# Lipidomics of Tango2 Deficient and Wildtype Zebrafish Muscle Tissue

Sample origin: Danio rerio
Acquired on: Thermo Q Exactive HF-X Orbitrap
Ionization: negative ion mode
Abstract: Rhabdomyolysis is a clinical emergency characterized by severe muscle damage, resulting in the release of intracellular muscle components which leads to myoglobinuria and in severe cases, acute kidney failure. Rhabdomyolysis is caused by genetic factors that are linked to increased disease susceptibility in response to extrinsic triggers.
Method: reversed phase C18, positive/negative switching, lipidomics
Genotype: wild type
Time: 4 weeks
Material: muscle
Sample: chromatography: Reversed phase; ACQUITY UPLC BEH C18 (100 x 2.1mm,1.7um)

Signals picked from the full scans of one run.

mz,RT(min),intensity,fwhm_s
863.554,5.21,6.0e5,14
218.988,5.21,5.1e5,9
846.082,5.21,2.7e5,39
500.120,5.21,2.3e5,13
490.092,5.23,2.0e6,13
494.085,5.23,5.6e5,13
404.056,5.23,2.9e5,16
248.996,5.23,2.6e5,27
403.264,5.23,2.3e5,12
817.532,5.26,3.0e6,9
516.107,5.26,5.7e5,13
518.104,5.26,5.4e5,12
355.264,5.26,4.4e5,12
299.259,5.26,2.3e5,17
509.422,5.28,6.7e5,43
471.025,5.28,3.3e5,32
395.011,5.28,2.2e5,20
767.516,5.30,2.5e6,12
466.091,5.30,1.3e6,14
218.917,5.30,5.8e5,10
1566.972,5.30,3.6e5,52
305.249,5.30,3.5e5,10
468.088,5.33,1.3e6,13
531.301,5.33,2.7e5,50
430.072,5.35,6.9e5,12
432.069,5.35,2.5e5,16
432.124,5.35,2.5e5,45
863.627,5.35,2.4e5,16
481.009,5.35,2.3e5,14
440.997,5.35,2.3e5,20
843.549,5.38,1.2e6,10
428.075,5.38,6.9e5,16
803.491,5.38,2.3e5,12
494.363,5.40,3.7e5,14
554.384,5.40,2.8e5,13
934.586,5.40,2.7e5,32
669.053,5.40,2.3e5,27
506.125,5.40,2.2e5,7
219.846,5.42,1.9e6,216
468.151,5.42,8.1e5,11
888.580,5.42,7.6e5,16
395.122,5.42,4.1e5,29
968.592,5.42,3.6e5,20
263.890,5.42,3.6e5,39
207.139,5.42,3.6e5,97
1666.968,5.42,2.3e5,9
217.866,5.42,2.2e5,30
413.005,5.42,2.2e5,7
470.148,5.45,4.3e5,23
206.973,5.45,3.3e5,49
794.075,5.45,2.6e5,37
321.814,5.45,2.2e5,20
823.075,5.47,3.6e5,36
551.470,5.47,2.2e5,10
464.316,5.50,2.8e6,16
207.837,5.52,4.2e5,74
861.520,5.52,2.9e5,24
504.129,5.52,2.4e5,21
440.997,5.52,2.4e5,27
218.915,5.54,9.1e5,16
463.290,5.57,5.9e5,16
864.580,5.57,5.6e5,14
439.380,5.57,3.3e5,13
560.042,5.57,3.1e5,50
851.493,5.57,2.9e5,6
910.585,5.57,2.3e5,10
900.577,5.59,5.3e5,14
218.919,5.59,4.0e5,27
391.000,5.59,3.4e5,106
489.305,5.59,3.0e5,13
946.585,5.59,2.5e5,17
779.491,5.59,2.4e5,9
755.517,5.61,7.1e5,14
863.550,5.61,7.0e5,20
481.203,5.61,5.9e5,7
521.022,5.61,2.5e5,47
493.111,5.61,2.1e5,19
501.016,5.64,2.4e5,32
466.331,5.66,9.6e5,13
494.106,5.66,7.9e5,22
494.326,5.66,4.0e5,19
299.259,5.66,3.9e5,17
880.538,5.66,3.4e5,17
301.674,5.66,3.1e5,24
498.098,5.69,2.7e5,12
845.553,5.71,3.5e5,24
387.025,5.71,2.5e5,122
979.616,5.71,2.3e5,16
996.612,5.76,2.7e5,16
822.534,5.78,2.3e5,13
819.548,5.81,1.7e6,9
856.534,5.83,6.5e5,21
914.595,5.85,2.6e6,19
781.532,5.85,9.3e5,16
829.505,5.85,8.1e5,20
463.417,5.85,6.4e5,16
978.612,5.85,5.0e5,23
353.164,5.85,3.4e5,13
339.291,5.85,2.8e5,18
563.470,5.85,2.2e5,18
